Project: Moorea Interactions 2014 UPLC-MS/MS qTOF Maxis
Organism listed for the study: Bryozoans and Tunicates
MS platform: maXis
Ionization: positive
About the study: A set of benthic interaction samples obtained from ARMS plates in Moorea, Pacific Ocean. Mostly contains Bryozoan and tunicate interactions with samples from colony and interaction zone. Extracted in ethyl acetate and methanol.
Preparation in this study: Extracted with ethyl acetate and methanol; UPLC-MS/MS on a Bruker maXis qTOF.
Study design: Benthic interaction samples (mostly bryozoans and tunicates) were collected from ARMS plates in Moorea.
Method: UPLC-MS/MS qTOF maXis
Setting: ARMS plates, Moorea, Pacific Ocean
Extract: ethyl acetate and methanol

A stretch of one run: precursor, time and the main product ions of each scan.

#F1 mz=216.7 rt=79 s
106.8 52
116.8 100
118.8 54
126.8 59
148.7 53
154.7 55
168.9 60
170.2 56
176.7 56
200.7 56

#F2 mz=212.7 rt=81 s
50.5 59
106.8 57
111.9 48
124.8 85
142.0 47
142.8 100
155.7 49
164.7 56
168.7 50
170.7 49

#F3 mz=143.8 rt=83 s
89.3 34
92.2 40
115.8 50
120.8 35
124.8 46
133.8 100

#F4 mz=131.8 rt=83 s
88.8 100
89.3 81
106.9 9
116.7 69
118.8 54

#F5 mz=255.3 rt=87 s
173.7 24
190.7 24
198.6 35
216.6 45
218.6 28
234.6 100
235.6 25
238.6 24
243.6 24
252.6 48

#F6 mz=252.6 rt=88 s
116.8 27
152.7 31
162.2 31
170.7 36
192.2 27
198.6 100
199.7 31
199.7 31
234.6 78
236.6 68

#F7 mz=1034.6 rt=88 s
87.5 52
114.9 50
149.3 5
168.5 5
839.5 19
857.1 7
942.7 100
943.7 31
944.3 11
947.3 48

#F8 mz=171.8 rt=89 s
116.8 96
122.8 48
124.8 88
133.8 54
134.8 79
138.8 100
142.8 74
152.7 78
156.8 50
163.7 53

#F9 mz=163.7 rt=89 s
88.8 44
97.8 91
104.9 45
123.8 41
124.8 41
133.8 85
139.8 40
142.8 100
147.3 41
156.7 42

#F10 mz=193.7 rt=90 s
110.8 39
126.3 57
133.9 35
134.8 100
152.7 38
158.8 35
170.7 39
175.8 40
176.7 42
176.8 36

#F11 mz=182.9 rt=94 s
88.8 42
97.8 43
116.8 71
116.8 42
133.8 41
133.8 100
134.8 48
142.8 88
146.7 50
148.8 46

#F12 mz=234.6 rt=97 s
134.8 50
140.8 50
166.7 45
174.7 52
186.7 46
198.7 62
199.2 50
216.6 66
217.7 48
234.6 100

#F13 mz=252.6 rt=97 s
111.8 34
120.8 29
154.8 29
162.8 28
198.6 42
216.6 77
233.2 27
234.6 100
249.1 27
252.6 61

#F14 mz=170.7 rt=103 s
97.8 53
99.7 28
115.2 30
115.8 25
116.8 41
134.8 100
134.8 25
136.7 25
142.8 26
152.7 39

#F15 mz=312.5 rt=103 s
96.4 38
101.9 36
126.9 44
200.7 36
257.7 46
260.6 53
261.0 41
277.5 37
287.5 41
294.5 100

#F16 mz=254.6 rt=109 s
120.8 41
180.7 57
198.6 100
211.6 44
212.6 43
216.6 91
218.6 44
234.6 94
235.6 44
252.6 42

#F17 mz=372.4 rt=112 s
212.6 39
221.0 35
244.6 28
262.5 38
266.0 32
290.5 40
300.0 31
338.4 28
354.4 100
372.4 32

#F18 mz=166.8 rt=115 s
107.3 100
117.8 75
133.8 60
134.8 48
152.7 49
155.5 63

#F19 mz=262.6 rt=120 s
77.8 43
117.8 40
122.8 45
182.7 39
193.7 45
201.2 40
216.6 57
234.6 100
239.6 45
252.6 61

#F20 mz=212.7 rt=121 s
55.2 45
106.8 45
118.8 38
124.8 37
133.8 100
140.8 42
143.3 41
148.7 36
174.7 59
191.7 44

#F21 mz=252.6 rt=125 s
150.8 65
164.9 44
174.7 44
180.7 45
198.6 99
216.6 100
218.6 46
226.7 43
234.6 91
252.6 65

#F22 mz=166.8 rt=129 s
71.8 29
90.6 24
97.8 51
107.3 48
115.8 43
124.8 51
133.8 100
134.3 58
135.6 26

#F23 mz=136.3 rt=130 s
106.8 52
109.9 32
116.8 38
116.8 39
119.8 33
124.8 34
126.8 36
133.8 33
134.8 100

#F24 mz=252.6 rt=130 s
80.7 26
172.7 20
180.3 23
180.7 22
187.6 24
198.7 34
200.7 23
216.6 29
234.6 100
252.6 36

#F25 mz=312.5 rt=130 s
92.6 50
164.9 38
206.8 38
223.6 56
247.5 36
252.6 44
258.5 88
276.5 71
288.5 38
294.5 100

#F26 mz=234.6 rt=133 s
115.8 29
120.8 29
134.3 28
175.2 28
180.7 38
181.7 27
196.2 27
198.6 37
216.6 88
234.6 100

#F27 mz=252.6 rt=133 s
76.3 26
98.8 23
137.8 23
195.7 25
198.7 77
216.6 76
218.6 25
234.6 100
235.6 31
236.6 32

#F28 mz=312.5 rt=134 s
60.4 47
117.3 42
206.7 41
239.6 54
258.5 100
270.5 51
276.5 59
294.5 90
295.5 66
296.5 47

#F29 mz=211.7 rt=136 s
88.8 81
106.8 50
115.8 43
121.8 43
124.8 87
133.8 100
133.8 49
138.8 42
139.2 50
161.7 47

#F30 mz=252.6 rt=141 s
89.0 23
155.5 21
180.5 19
198.7 82
199.6 21
208.6 20
216.6 56
234.6 100
236.6 22
252.6 20

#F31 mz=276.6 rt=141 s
74.0 56
111.2 46
128.8 56
152.7 54
154.8 52
194.6 48
198.7 100
234.6 97
242.6 66
252.6 54

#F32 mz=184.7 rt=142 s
74.9 38
106.8 35
115.8 92
124.8 82
126.8 36
133.8 100
142.8 70
143.8 50
172.7 36
184.7 42

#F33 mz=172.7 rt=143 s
116.8 43
117.8 37
121.2 37
134.8 55
138.8 100
142.8 33
146.7 33
147.3 32
152.7 67
156.7 60

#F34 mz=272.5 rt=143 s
89.3 52
102.2 62
123.8 51
130.8 53
136.7 54
178.7 64
233.6 57
234.6 100
262.6 60
270.0 61

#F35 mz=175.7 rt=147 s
50.3 36
57.7 31
116.8 40
118.6 30
138.8 70
140.8 58
146.8 38
150.7 41
156.7 100
175.7 57

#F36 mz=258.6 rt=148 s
129.0 42
134.8 47
146.7 53
154.7 47
182.7 45
192.7 50
192.7 38
198.6 65
234.6 100
252.6 53

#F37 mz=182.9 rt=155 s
97.8 31
103.8 36
116.8 56
124.8 32
133.8 68
134.8 38
134.8 34
142.8 100
156.8 33
174.7 36

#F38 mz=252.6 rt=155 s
194.6 29
195.6 32
198.6 87
198.7 38
216.6 43
231.1 34
234.6 100
235.6 37
236.6 35
252.6 37

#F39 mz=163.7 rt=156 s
97.8 47
106.8 46
115.8 42
122.8 51
124.8 100
127.8 42
133.8 85
134.8 44
136.7 48
163.7 50

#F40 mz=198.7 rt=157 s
95.3 23
100.8 18
109.2 18
128.8 19
138.8 35
140.8 47
150.8 18
156.7 91
172.8 19
174.7 100

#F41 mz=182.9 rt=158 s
84.7 58
88.8 98
106.8 59
116.8 56
124.8 65
133.8 100
134.8 49
142.8 51
163.7 52
174.7 91

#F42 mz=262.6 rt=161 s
97.8 54
132.9 60
133.8 54
174.7 55
179.2 62
182.7 63
198.7 100
244.6 58
252.6 54
253.1 64

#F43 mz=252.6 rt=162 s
160.7 41
163.7 51
172.7 50
198.7 85
200.6 79
216.6 98
234.6 100
234.7 75
235.6 52
252.6 66

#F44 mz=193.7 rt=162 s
75.3 28
88.8 29
100.8 31
105.8 37
116.8 100
122.8 31
134.8 70
140.8 35
156.7 32
176.7 31

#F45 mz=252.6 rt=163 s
130.8 25
154.9 23
159.9 23
182.3 22
182.7 25
194.6 23
198.7 23
217.6 26
234.6 100
252.6 33

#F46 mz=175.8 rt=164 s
105.8 36
120.8 41
125.3 38
138.8 100
142.8 46
156.7 69
159.8 50
164.7 40
170.7 38
175.7 38

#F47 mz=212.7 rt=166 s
106.8 64
115.8 96
116.8 52
119.9 32
124.8 100
134.3 39
138.8 35
145.7 65
163.7 39
169.7 37

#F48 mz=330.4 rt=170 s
128.9 100
142.9 50
158.9 87
176.9 49
196.9 49
236.6 53
245.5 52
251.6 70
290.0 54
291.0 58

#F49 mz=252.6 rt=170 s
102.9 22
199.7 24
200.6 36
202.7 24
216.6 34
217.6 26
223.1 22
234.6 100
235.6 24
252.6 21

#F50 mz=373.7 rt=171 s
101.9 26
213.6 26
232.8 26
284.2 27
297.5 26
318.4 37
322.8 25
325.5 30
354.4 100
355.4 37

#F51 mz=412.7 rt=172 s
188.0 59
204.8 54
276.6 59
285.3 61
292.0 58
297.5 55
335.4 100
336.4 56
341.3 68
369.4 55

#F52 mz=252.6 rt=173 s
122.9 29
198.6 49
199.6 31
214.1 29
215.1 31
216.6 75
234.6 100
235.6 36
236.6 31
252.6 31

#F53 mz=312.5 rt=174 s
117.3 26
170.4 25
201.7 31
201.8 25
224.6 27
260.6 26
276.5 100
286.5 27
292.0 28
294.5 39

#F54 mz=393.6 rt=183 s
119.9 100
211.8 37
253.8 35
258.7 36
265.7 38
312.2 37
333.6 48
347.6 60
364.6 98
393.6 51

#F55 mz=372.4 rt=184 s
118.8 57
128.9 94
170.9 53
184.7 51
260.7 50
269.6 50
301.2 52
301.6 68
329.4 100
329.8 53

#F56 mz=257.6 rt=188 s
119.8 82
140.7 76
158.7 66
159.7 75
195.7 65
201.7 69
208.6 68
232.6 82
236.6 100
254.6 66

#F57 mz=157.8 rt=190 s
59.3 32
86.3 34
92.8 47
97.8 71
98.5 34
106.8 39
124.8 67
133.8 100
142.8 39
152.7 83

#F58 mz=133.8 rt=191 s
54.4 23
88.8 34
97.8 37
102.9 29
113.8 23
116.8 21
118.9 25
120.9 20
124.7 23
133.8 100

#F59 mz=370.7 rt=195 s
152.7 46
180.9 49
245.7 64
260.5 72
288.0 50
314.4 47
351.8 48
354.4 66
359.4 63
370.8 100

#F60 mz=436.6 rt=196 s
128.9 17
158.9 20
267.2 20
323.4 17
333.7 23
342.4 23
390.6 16
433.3 19
436.6 18
436.6 100
